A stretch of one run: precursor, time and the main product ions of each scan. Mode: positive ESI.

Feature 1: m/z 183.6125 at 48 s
[83.0633] 14; [86.0975] 11; [93.0451] 10; [97.9716] 6; [110.0717] 100
[111.0737] 5; [122.0343] 8; [123.0432] 6; [135.0965] 6; [156.0704] 7

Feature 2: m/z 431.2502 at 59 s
[82.0654] 11; [146.0599] 7; [152.1013] 9; [169.1372] 13; [170.0420] 6
[181.0959] 7; [187.1479] 10; [188.0719] 13; [197.1387] 8; [199.1067] 7
[203.0792] 8; [204.1024] 7; [217.1185] 100; [218.1183] 13; [225.1341] 5
[235.0927] 11; [239.0872] 7; [245.1071] 5; [300.1534] 10; [332.1837] 5
[350.1841] 6; [413.0491] 6

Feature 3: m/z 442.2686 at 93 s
[100.0771] 8; [133.0556] 6; [147.0705] 6; [169.1038] 7; [185.1644] 14
[188.0751] 5; [212.1012] 9; [213.0975] 9; [214.0831] 4; [220.9548] 5
[226.0528] 11; [227.1008] 17; [228.0987] 4; [230.1139] 100; [231.1123] 5
[232.1209] 5; [244.1224] 15; [254.1294] 6; [302.1440] 4; [331.2313] 6
[375.8282] 5; [391.1935] 6

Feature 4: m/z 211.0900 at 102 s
[143.0554] 6; [152.9799] 9; [153.0430] 7; [154.0777] 7; [164.1179] 7
[166.1245] 11; [168.0699] 100; [169.0705] 39; [176.0276] 5; [177.0524] 13
[182.0834] 14; [183.0920] 64; [183.7900] 12; [184.0938] 36; [186.9663] 8
[195.0972] 10; [196.0637] 66; [197.0780] 8

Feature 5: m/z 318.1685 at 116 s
[70.0659] 12; [120.0777] 23; [126.0519] 11; [130.0820] 18; [147.1092] 34
[153.0973] 24; [154.0542] 11; [173.1297] 14; [177.0866] 11; [181.0937] 22
[209.1212] 11; [217.1295] 13; [226.1487] 18; [227.1176] 27; [228.1180] 10
[235.1216] 13; [244.1701] 28; [245.1179] 11; [255.1132] 21; [283.1333] 14
[300.1701] 100; [301.1669] 14

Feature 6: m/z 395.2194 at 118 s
[70.0691] 15; [107.0620] 9; [110.0733] 51; [111.0757] 10; [121.0364] 13
[138.0716] 11; [155.0895] 27; [199.1109] 13; [207.1187] 10; [211.1429] 10
[217.1190] 44; [248.1097] 12; [249.1027] 44; [266.1243] 100; [287.0802] 12
[314.1754] 13; [322.1761] 12; [328.1374] 10; [334.1994] 10; [345.1684] 11
[346.1518] 9; [363.1829] 10

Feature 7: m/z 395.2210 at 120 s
[110.0712] 100; [123.0574] 9; [136.0762] 12; [155.0933] 80; [156.0979] 10
[191.0786] 10; [217.1196] 52; [218.1219] 11; [221.1015] 11; [226.1356] 9
[231.0913] 10; [244.1709] 9; [248.1171] 13; [249.1002] 27; [266.1241] 88
[267.1310] 11; [321.1818] 9; [322.1834] 11; [327.1494] 13; [345.1721] 9
[347.1410] 10; [363.1792] 12

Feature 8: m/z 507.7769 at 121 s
[130.0549] 15; [183.1550] 14; [208.1133] 14; [213.1195] 12; [215.1340] 12
[217.1162] 100; [218.1243] 24; [237.1212] 19; [266.1287] 56; [279.1335] 18
[314.1739] 58; [328.1800] 19; [345.1657] 26; [347.1490] 13; [363.1744] 40
[446.2029] 12; [448.2668] 16; [470.2161] 17; [474.2080] 17; [475.2190] 23
[476.2619] 16; [491.2316] 18

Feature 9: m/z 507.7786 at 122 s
[70.0672] 16; [110.0729] 34; [155.0935] 20; [191.0827] 29; [208.1049] 16
[209.0878] 19; [217.1182] 97; [218.1202] 18; [235.1221] 16; [237.1173] 19
[246.1211] 24; [266.1268] 43; [314.1694] 100; [315.1723] 16; [328.1814] 24
[345.1668] 42; [346.1533] 35; [363.1757] 45; [446.2185] 14; [473.2246] 21
[474.2105] 43; [491.2357] 16

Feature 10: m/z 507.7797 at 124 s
[110.0711] 14; [155.0929] 14; [191.0841] 15; [208.1061] 9; [209.0932] 10
[213.1268] 11; [217.1174] 100; [218.1168] 15; [235.1206] 18; [237.1168] 14
[246.1187] 17; [266.1259] 51; [296.1587] 9; [314.1718] 59; [328.1763] 19
[345.1689] 18; [346.1555] 30; [363.1746] 31; [473.2280] 18; [474.2115] 29
[476.2623] 8; [491.2328] 12

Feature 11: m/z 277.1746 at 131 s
[70.0676] 43; [84.0459] 81; [86.0975] 49; [98.0590] 12; [101.0743] 8
[115.0886] 26; [130.0508] 31; [137.0667] 18; [142.1119] 16; [147.0762] 47
[151.1234] 32; [165.1372] 10; [169.1329] 61; [183.1489] 93; [184.1525] 27
[194.1231] 11; [195.1449] 9; [211.1446] 100; [212.1444] 14; [227.1039] 33
[244.1250] 23; [264.2026] 24

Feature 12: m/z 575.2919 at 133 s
[70.0682] 7; [115.0880] 12; [120.0823] 19; [169.1371] 6; [195.1125] 6
[198.1215] 8; [199.0796] 8; [213.1247] 22; [217.1312] 64; [218.1368] 6
[226.1171] 36; [233.1225] 6; [234.1065] 11; [235.1172] 8; [245.1286] 32
[313.1382] 7; [314.1451] 14; [323.1839] 6; [331.1623] 51; [332.1533] 7
[428.2158] 100; [429.2069] 11

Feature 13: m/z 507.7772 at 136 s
[70.0679] 22; [110.0721] 24; [155.0941] 32; [181.1051] 16; [199.1356] 16
[213.1248] 17; [217.1166] 100; [218.1254] 16; [229.1594] 18; [235.1201] 22
[246.1183] 31; [249.0965] 20; [266.1197] 27; [300.1441] 15; [314.1719] 64
[345.1686] 16; [363.1808] 22; [473.2246] 18; [474.2116] 40; [475.2127] 19
[476.2526] 17; [491.2270] 33

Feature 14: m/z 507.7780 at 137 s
[70.0681] 26; [110.0723] 14; [155.0955] 20; [180.1104] 15; [181.1057] 26
[191.0817] 23; [213.1226] 19; [217.1172] 100; [227.1022] 17; [235.1179] 18
[237.1126] 13; [246.1222] 14; [266.1183] 21; [314.1736] 83; [328.1767] 19
[328.6989] 14; [337.1847] 14; [345.1643] 17; [363.1799] 33; [473.2295] 15
[474.2051] 38; [491.2415] 22

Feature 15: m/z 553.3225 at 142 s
[86.0950] 15; [87.0640] 8; [147.0693] 9; [167.0813] 18; [183.1472] 42
[211.1412] 48; [212.1042] 33; [217.1190] 10; [229.1552] 100; [230.1225] 37
[239.1379] 10; [244.1300] 41; [245.1154] 17; [267.1356] 15; [309.1461] 17
[325.1952] 27; [326.1828] 9; [343.1960] 9; [378.1300] 8; [440.2537] 31
[441.2535] 8; [553.3214] 12

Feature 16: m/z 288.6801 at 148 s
[81.0463] 9; [86.0938] 10; [99.0086] 11; [110.0725] 100; [114.0507] 9
[116.0744] 13; [120.0774] 10; [146.0979] 10; [158.0910] 11; [160.0767] 10
[178.1345] 65; [183.1478] 10; [189.1076] 9; [204.0835] 9; [206.1256] 17
[221.0966] 10; [223.1551] 82; [224.1636] 11; [251.1472] 38; [252.1616] 9
[266.1150] 10; [268.1151] 10

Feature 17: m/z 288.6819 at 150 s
[70.0688] 42; [83.0607] 29; [95.0626] 10; [110.0730] 69; [120.0844] 11
[126.0230] 9; [159.0622] 9; [170.0544] 16; [178.1338] 100; [179.1357] 16
[181.1210] 11; [188.0660] 17; [191.0056] 10; [193.1257] 10; [194.1102] 10
[207.0117] 11; [223.1561] 81; [224.1554] 12; [234.1187] 14; [235.1505] 14
[245.1196] 16; [251.1489] 65

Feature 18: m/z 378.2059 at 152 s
[70.0697] 33; [86.0965] 34; [115.0519] 10; [125.0699] 12; [150.0538] 15
[157.0627] 23; [167.0828] 81; [175.0720] 53; [184.1071] 34; [195.0739] 21
[201.1309] 11; [203.0668] 18; [212.1057] 82; [213.1067] 35; [229.1560] 100
[239.1414] 19; [254.1194] 10; [267.1323] 10; [288.1561] 11; [301.1257] 12
[309.1425] 62; [316.1479] 15

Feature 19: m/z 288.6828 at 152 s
[70.0677] 19; [83.0613] 5; [95.0632] 7; [110.0723] 92; [116.0733] 23
[117.0656] 5; [123.0573] 6; [148.0539] 5; [149.1105] 7; [178.1336] 73
[179.1389] 8; [180.1363] 6; [193.1319] 6; [202.1037] 5; [206.1350] 8
[207.1302] 5; [221.1539] 7; [223.1571] 100; [224.1572] 8; [233.1447] 6
[234.1220] 5; [251.1485] 29

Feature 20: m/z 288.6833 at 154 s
[70.0677] 10; [83.0601] 3; [86.0986] 7; [93.0415] 3; [95.0610] 6
[110.0727] 100; [111.0771] 6; [116.0718] 13; [117.0746] 2; [138.0639] 2
[145.0460] 4; [166.0955] 2; [178.1342] 55; [179.1428] 2; [188.1218] 3
[206.1305] 8; [222.1585] 2; [223.1570] 54; [224.1567] 8; [251.1518] 21
[252.1536] 2

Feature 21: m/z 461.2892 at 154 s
[70.0681] 19; [138.0535] 5; [166.0872] 6; [169.1319] 30; [170.1383] 6
[171.1490] 8; [195.1098] 9; [197.1277] 28; [226.1488] 5; [229.1451] 6
[237.0903] 5; [251.1391] 5; [263.0363] 6; [263.1385] 100; [264.1319] 9
[346.2110] 7; [348.1858] 8; [351.1265] 5; [360.1919] 90; [361.1905] 17
[364.2128] 14; [365.2156] 6

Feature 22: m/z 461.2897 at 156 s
[70.0668] 10; [72.0830] 5; [102.0506] 6; [140.1433] 5; [159.0786] 5
[169.1347] 49; [191.0853] 7; [197.1295] 18; [198.0973] 7; [223.1605] 6
[229.1553] 9; [233.1362] 8; [240.1228] 8; [251.1359] 12; [263.1390] 100
[264.1424] 32; [318.2181] 9; [360.1936] 53; [361.1885] 16; [364.2174] 15
[365.2220] 6; [391.6602] 6

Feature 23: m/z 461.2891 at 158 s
[70.0687] 9; [126.0591] 9; [159.0511] 7; [166.0862] 14; [167.0875] 7
[169.1362] 51; [178.0720] 10; [197.1354] 9; [217.1344] 12; [219.1019] 8
[223.1586] 13; [263.1388] 100; [264.1363] 16; [326.1469] 13; [339.1435] 10
[346.2112] 11; [360.1907] 61; [361.1942] 38; [376.1499] 8; [394.1747] 7
[414.2771] 9; [442.2812] 9

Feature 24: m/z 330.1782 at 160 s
[70.0703] 20; [84.0443] 12; [102.0570] 11; [118.0884] 30; [120.0839] 32
[137.0690] 14; [141.1006] 49; [146.0982] 10; [169.0972] 51; [181.0270] 13
[183.1149] 12; [199.1134] 26; [217.1326] 100; [224.1212] 10; [227.1069] 16
[245.1242] 14; [246.1456] 12; [270.1671] 22; [271.1718] 10; [298.1541] 36
[299.1542] 24; [316.1664] 12

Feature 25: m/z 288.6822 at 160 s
[70.0656] 5; [110.0717] 100; [111.0689] 5; [112.0787] 8; [116.0706] 14
[138.0534] 6; [155.0923] 5; [156.0968] 6; [166.0509] 6; [171.0322] 7
[178.1371] 40; [181.1330] 7; [204.1385] 5; [205.1506] 5; [223.1563] 44
[224.2166] 8; [231.1218] 5; [233.1028] 6; [234.1160] 5; [251.1553] 12
[263.1444] 5; [287.1340] 5

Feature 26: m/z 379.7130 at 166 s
[70.0668] 16; [72.0845] 10; [118.0849] 13; [120.0817] 18; [141.1038] 8
[143.1144] 8; [146.0906] 9; [169.0969] 30; [171.1111] 9; [183.1114] 21
[199.1080] 56; [217.1321] 100; [218.1409] 10; [227.1031] 27; [229.1176] 22
[245.1283] 37; [246.1324] 8; [268.1738] 7; [295.8618] 8; [316.1698] 9
[337.2211] 8; [344.1860] 11

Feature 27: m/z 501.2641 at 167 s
[70.0671] 16; [71.0693] 7; [155.0820] 27; [183.1491] 20; [213.0876] 22
[217.1348] 7; [229.0908] 7; [230.1132] 100; [233.1294] 20; [240.1673] 9
[245.1317] 19; [252.1345] 14; [261.1240] 8; [262.1377] 12; [269.1654] 10
[301.1898] 9; [303.1533] 6; [337.2216] 30; [338.2364] 8; [365.2211] 10
[371.2089] 6; [390.1859] 6

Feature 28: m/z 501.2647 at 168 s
[70.0666] 22; [127.0888] 11; [136.0773] 21; [155.0814] 25; [183.1485] 17
[184.0780] 12; [204.1414] 14; [213.0871] 36; [217.1313] 13; [229.1024] 22
[230.1138] 100; [231.1166] 12; [233.1296] 26; [245.1304] 17; [252.1372] 21
[261.1252] 28; [301.1937] 12; [329.1838] 9; [337.2261] 22; [338.2243] 8
[365.2186] 10; [399.2068] 8

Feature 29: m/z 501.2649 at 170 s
[70.0673] 52; [120.0809] 18; [127.0843] 15; [136.0733] 33; [155.0843] 33
[183.1492] 31; [204.1326] 10; [213.0874] 44; [217.1302] 22; [230.1126] 100
[233.1301] 18; [245.1228] 10; [246.1253] 12; [247.1563] 9; [252.1358] 29
[261.1253] 41; [301.1955] 22; [310.0950] 8; [337.2199] 31; [365.2095] 10
[408.1938] 12; [420.1775] 11

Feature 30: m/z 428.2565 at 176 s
[70.0656] 28; [143.1017] 15; [169.1325] 44; [197.1290] 99; [199.1100] 52
[200.1424] 15; [202.1024] 23; [233.1616] 18; [263.1390] 100; [264.1408] 24
[280.1629] 21; [287.1216] 17; [296.1987] 32; [298.1776] 99; [300.1314] 15
[308.2018] 15; [325.2270] 16; [369.2635] 17; [379.2292] 20; [380.3278] 15
[395.2674] 16; [397.2445] 53

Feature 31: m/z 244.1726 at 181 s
[154.0669] 32; [155.0840] 28; [158.0668] 45; [159.0667] 78; [172.0754] 100
[173.0845] 33; [184.0751] 33; [187.0446] 30; [242.1512] 30

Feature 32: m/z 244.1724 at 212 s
[130.0643] 4; [144.0408] 2; [145.0523] 3; [156.8994] 4; [158.0592] 2
[159.0674] 45; [160.0729] 8; [161.0785] 4; [172.0783] 17; [173.0767] 3
[174.0883] 2; [175.0567] 2; [184.0748] 24; [185.0815] 7; [186.0928] 3
[198.0914] 2; [231.1314] 2; [242.1519] 9; [244.1698] 100

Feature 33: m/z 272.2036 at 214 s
[126.0302] 19; [128.9665] 15; [146.0594] 12; [150.0769] 20; [159.0680] 89
[160.0736] 14; [168.0891] 11; [172.0751] 60; [176.0277] 10; [184.0747] 100
[184.1791] 12; [185.0821] 92; [186.0939] 41; [187.0970] 21; [196.1045] 15
[199.0971] 11; [224.0922] 18; [248.1392] 12; [253.1545] 16; [257.1865] 15
[270.1885] 98

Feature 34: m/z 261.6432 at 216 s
[130.0691] 13; [131.0669] 15; [134.9777] 27; [146.0595] 40; [147.0679] 14
[148.0692] 13; [159.0649] 37; [160.0768] 13; [162.0526] 24; [163.0582] 17
[171.9502] 18; [172.0756] 50; [173.0888] 16; [175.0611] 100; [176.0700] 44
[188.0694] 31; [200.9233] 23; [224.9423] 17; [235.0823] 17; [242.1516] 32

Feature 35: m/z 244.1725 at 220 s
[120.0500] 2; [130.0667] 2; [145.0450] 1; [158.0614] 2; [159.0689] 51
[160.0720] 9; [172.0768] 22; [173.0818] 6; [184.0785] 7; [185.0847] 7
[186.0933] 2; [198.0938] 1; [242.1560] 5; [244.1713] 100

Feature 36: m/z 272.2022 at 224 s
[81.0694] 6; [141.1485] 4; [145.0523] 5; [159.0672] 39; [160.0648] 2
[168.0811] 4; [169.0872] 5; [172.0736] 32; [173.0743] 6; [174.0883] 3
[177.0442] 4; [184.0754] 58; [185.0804] 30; [186.0843] 10; [187.0973] 5
[198.0968] 8; [199.1064] 4; [200.1060] 4; [241.1114] 3; [270.1844] 63
[272.2001] 100

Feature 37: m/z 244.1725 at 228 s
[120.0465] 1; [130.0642] 1; [144.0545] 1; [145.0486] 2; [158.0542] 1
[159.0680] 52; [160.0727] 7; [172.0751] 27; [173.0782] 7; [184.0771] 7
[185.0841] 6; [186.0926] 4; [192.1260] 1; [198.0910] 2; [242.1559] 8
[244.1701] 100

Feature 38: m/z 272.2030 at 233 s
[92.0635] 3; [130.0615] 2; [144.0632] 2; [146.0591] 2; [155.0679] 3
[158.0426] 2; [159.0683] 50; [160.0776] 4; [168.0760] 3; [172.0758] 31
[173.0799] 15; [176.0696] 2; [184.0740] 40; [185.0838] 15; [186.0867] 7
[198.0817] 2; [199.1057] 2; [200.1052] 2; [214.1290] 2; [228.1364] 2
[270.1845] 43; [272.1999] 100

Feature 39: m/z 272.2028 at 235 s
[74.9348] 2; [92.0634] 2; [122.8869] 2; [130.0637] 2; [141.0040] 2
[144.0471] 2; [146.0666] 2; [154.0613] 2; [159.0662] 33; [160.0709] 9
[172.0767] 16; [173.0769] 4; [177.0433] 2; [184.0738] 18; [185.0814] 12
[186.0894] 8; [187.0991] 2; [198.0896] 5; [211.9145] 2; [212.0723] 2
[270.1860] 42; [272.1993] 100

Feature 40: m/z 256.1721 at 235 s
[120.0490] 37; [121.0708] 37; [159.0659] 100; [160.0841] 42; [172.0754] 78
[174.1042] 47; [184.0768] 100; [185.0782] 34; [186.0826] 38; [188.1011] 29
[194.9006] 48; [195.1320] 29; [196.0681] 26; [198.0813] 33; [199.0963] 78

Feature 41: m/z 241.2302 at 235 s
[95.0843] 9; [119.9582] 12; [133.0219] 9; [143.0701] 13; [146.0589] 8
[159.0654] 100; [172.0755] 37; [184.0659] 7; [185.8951] 13; [186.0558] 13
[197.0063] 10; [239.2432] 10

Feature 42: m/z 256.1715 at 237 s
[120.0493] 15; [159.0680] 100; [160.0765] 28; [162.0503] 10; [172.0742] 62
[173.0885] 14; [174.0626] 12; [175.0648] 17; [182.8406] 12; [183.9281] 16
[184.0700] 43; [185.0878] 21; [186.0891] 50; [188.0746] 13; [199.0969] 13
[223.0531] 17; [234.9353] 17; [254.1593] 14; [256.1741] 53

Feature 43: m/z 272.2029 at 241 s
[120.0497] 1; [130.0620] 1; [155.0685] 1; [156.0861] 1; [158.0592] 3
[159.0681] 31; [160.0713] 5; [168.0724] 1; [172.0762] 15; [173.0856] 7
[174.0967] 1; [184.0757] 28; [185.0829] 22; [186.0898] 7; [188.1013] 1
[190.0646] 1; [196.0691] 2; [198.0933] 4; [199.0968] 1; [208.9845] 1
[270.1841] 30; [272.2011] 100

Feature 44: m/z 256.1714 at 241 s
[98.9835] 17; [116.0334] 19; [134.0169] 24; [145.0523] 25; [146.0650] 41
[147.0628] 26; [154.9574] 26; [159.0669] 100; [172.0765] 79; [174.0547] 17
[175.0766] 14; [184.0732] 54; [185.0801] 21; [186.0584] 61; [192.0557] 14
[203.0199] 22; [213.0585] 14

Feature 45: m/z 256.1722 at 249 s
[104.0496] 11; [146.0624] 34; [153.0902] 8; [158.0508] 12; [159.0689] 57
[160.0766] 7; [167.0705] 8; [168.0854] 26; [172.0730] 53; [173.0838] 14
[175.0599] 19; [176.0613] 8; [184.0759] 87; [185.0795] 100; [186.0000] 7
[186.0873] 22; [188.0746] 8; [193.1078] 9; [198.0909] 8; [202.0941] 11
[256.1689] 91

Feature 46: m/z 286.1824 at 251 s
[158.0587] 14; [159.0714] 48; [162.0527] 25; [171.0650] 12; [172.0718] 32
[175.0615] 58; [176.0697] 21; [178.1309] 12; [184.0766] 50; [185.0800] 36
[186.0601] 25; [187.0532] 11; [188.0702] 21; [198.0908] 31; [199.0870] 23
[200.0711] 46; [201.0783] 34; [214.1198] 12; [225.0470] 12; [270.1852] 15
[284.1952] 21; [286.1801] 100

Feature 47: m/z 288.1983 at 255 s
[144.0409] 5; [146.0583] 5; [159.0668] 29; [162.0619] 6; [168.0777] 11
[170.0501] 5; [172.0748] 13; [173.0835] 14; [175.0636] 22; [176.0721] 14
[184.0762] 12; [186.0913] 12; [187.0928] 4; [188.0665] 7; [197.0791] 5
[200.1106] 5; [210.0918] 6; [214.0833] 4; [268.1588] 5; [270.1862] 8
[286.1887] 31; [288.1970] 100

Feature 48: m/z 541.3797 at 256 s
[159.0706] 3; [181.0614] 4; [185.0836] 7; [235.1218] 4; [257.0542] 3
[270.1850] 100; [271.1893] 12; [271.8442] 3; [272.2027] 57; [273.0541] 3
[287.0802] 3; [322.0503] 3; [356.0407] 4; [357.1481] 3; [374.9763] 6
[389.0535] 3; [395.2638] 3; [405.2228] 3; [433.5180] 4; [437.1886] 3
[475.2186] 3; [491.3323] 3

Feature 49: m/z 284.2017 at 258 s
[131.0013] 12; [147.0627] 13; [158.0591] 13; [159.0668] 63; [161.0784] 17
[162.0506] 19; [172.0733] 47; [175.0658] 12; [183.0823] 20; [184.0748] 100
[185.0755] 13; [186.0607] 25; [191.9319] 10; [197.0823] 14; [198.0948] 30
[198.2258] 17; [208.8830] 15; [212.1104] 11; [219.1864] 13; [240.1386] 11
[244.1793] 10; [284.1977] 75

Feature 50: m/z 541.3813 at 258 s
[129.0535] 3; [147.0704] 3; [159.0704] 3; [160.0768] 4; [172.0673] 3
[184.0718] 3; [185.0849] 9; [191.1028] 2; [192.1086] 3; [203.0288] 2
[268.1706] 3; [270.1857] 100; [271.1926] 26; [272.1992] 90; [273.2054] 11
[275.0705] 3; [345.9972] 3; [373.2744] 2; [401.2161] 2; [411.0298] 2
[444.4279] 2; [539.0623] 4

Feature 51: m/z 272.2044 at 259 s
[145.0528] 1; [158.0614] 1; [159.0680] 30; [160.0718] 4; [168.0807] 3
[172.0763] 15; [173.0818] 4; [184.0754] 26; [185.0823] 13; [186.0889] 5
[198.0894] 2; [199.0984] 1; [270.1864] 37; [272.2016] 100

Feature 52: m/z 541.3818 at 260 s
[186.0868] 2; [203.0192] 2; [270.1837] 100; [271.0503] 2; [271.1890] 11
[272.2004] 66; [273.2022] 13; [334.2184] 3; [353.9138] 3; [407.3155] 3
[431.1705] 3; [494.1744] 2

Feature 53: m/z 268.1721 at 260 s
[158.0584] 3; [159.0674] 24; [168.0801] 12; [170.0621] 2; [172.0748] 16
[173.0854] 3; [183.0671] 2; [184.0755] 100; [185.0826] 40; [186.0891] 13
[198.0901] 8; [199.0903] 2; [200.1039] 2; [212.0993] 2

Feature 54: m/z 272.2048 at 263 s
[130.0656] 1; [159.0679] 33; [160.0721] 4; [168.0804] 3; [172.0762] 19
[173.0811] 4; [184.0757] 27; [185.0818] 14; [186.0889] 7; [187.0917] 1
[198.0892] 2; [199.0937] 1; [270.1861] 37; [272.2022] 100

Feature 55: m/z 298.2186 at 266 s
[105.0334] 8; [120.0771] 10; [123.0426] 6; [131.0665] 13; [135.1180] 7
[158.0666] 7; [159.0711] 20; [171.0816] 9; [172.0767] 32; [173.0809] 7
[174.0822] 9; [184.0746] 10; [196.0773] 6; [200.1052] 9; [210.0908] 7
[212.1151] 8; [296.1950] 25; [298.2156] 100

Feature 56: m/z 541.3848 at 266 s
[185.0808] 5; [270.1842] 100; [271.1851] 18; [272.2006] 54; [273.2039] 6

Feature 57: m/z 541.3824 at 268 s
[270.1859] 65; [271.1878] 15; [272.2020] 100; [273.2040] 16

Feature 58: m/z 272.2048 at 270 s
[130.0652] 1; [145.0528] 1; [158.0579] 1; [159.0688] 25; [160.0726] 4
[168.0794] 1; [172.0763] 13; [173.0821] 3; [174.0889] 1; [184.0750] 12
[185.0822] 6; [186.0882] 4; [198.0928] 1; [270.1865] 13; [272.2026] 100

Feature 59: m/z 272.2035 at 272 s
[158.0591] 1; [159.0672] 25; [160.0686] 4; [168.0817] 2; [170.0620] 1
[172.0771] 15; [173.0816] 4; [175.0646] 1; [184.0748] 15; [185.0817] 11
[186.0906] 3; [198.0913] 2; [200.1084] 1; [201.1170] 1; [270.1845] 19
[272.2018] 100

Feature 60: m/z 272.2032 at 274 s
[130.0619] 1; [146.0616] 2; [147.0318] 1; [157.0990] 1; [158.0623] 1
[159.0680] 33; [160.0684] 2; [168.0805] 3; [172.0752] 27; [173.0784] 6
[174.0755] 2; [175.0651] 1; [184.0754] 27; [185.0834] 6; [186.0918] 5
[187.0894] 3; [188.0708] 1; [198.0913] 3; [212.1012] 1; [264.8690] 1
[270.1860] 28; [272.2006] 100

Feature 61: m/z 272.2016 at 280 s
[159.0699] 24; [160.0726] 2; [161.0702] 4; [164.9929] 4; [168.0856] 3
[172.0732] 14; [173.0797] 7; [174.0797] 2; [175.0619] 5; [176.0701] 3
[183.0650] 3; [184.0742] 30; [185.0793] 16; [186.0858] 6; [196.9714] 2
[198.0912] 3; [230.9375] 3; [270.1841] 22; [272.2009] 100

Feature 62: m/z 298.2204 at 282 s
[130.0674] 2; [145.0543] 2; [158.0592] 3; [159.0677] 40; [160.0737] 7
[172.0760] 57; [173.0816] 11; [183.0670] 1; [184.0731] 7; [185.0823] 3
[186.0910] 4; [198.0878] 4; [199.0934] 3; [200.1023] 2; [210.0919] 1
[228.1383] 1; [296.2021] 6; [298.2177] 100

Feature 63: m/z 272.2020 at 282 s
[116.0539] 3; [143.0653] 4; [158.0670] 5; [159.0672] 26; [160.0768] 5
[168.0823] 6; [172.0755] 30; [173.0853] 3; [174.0545] 4; [174.9891] 4
[175.0819] 5; [184.0760] 35; [185.0839] 15; [186.0791] 5; [214.1109] 4
[243.0749] 5; [270.1827] 28; [272.2009] 100

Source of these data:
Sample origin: Pseudomonas aeruginosa
MS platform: microTOF LC
Sample: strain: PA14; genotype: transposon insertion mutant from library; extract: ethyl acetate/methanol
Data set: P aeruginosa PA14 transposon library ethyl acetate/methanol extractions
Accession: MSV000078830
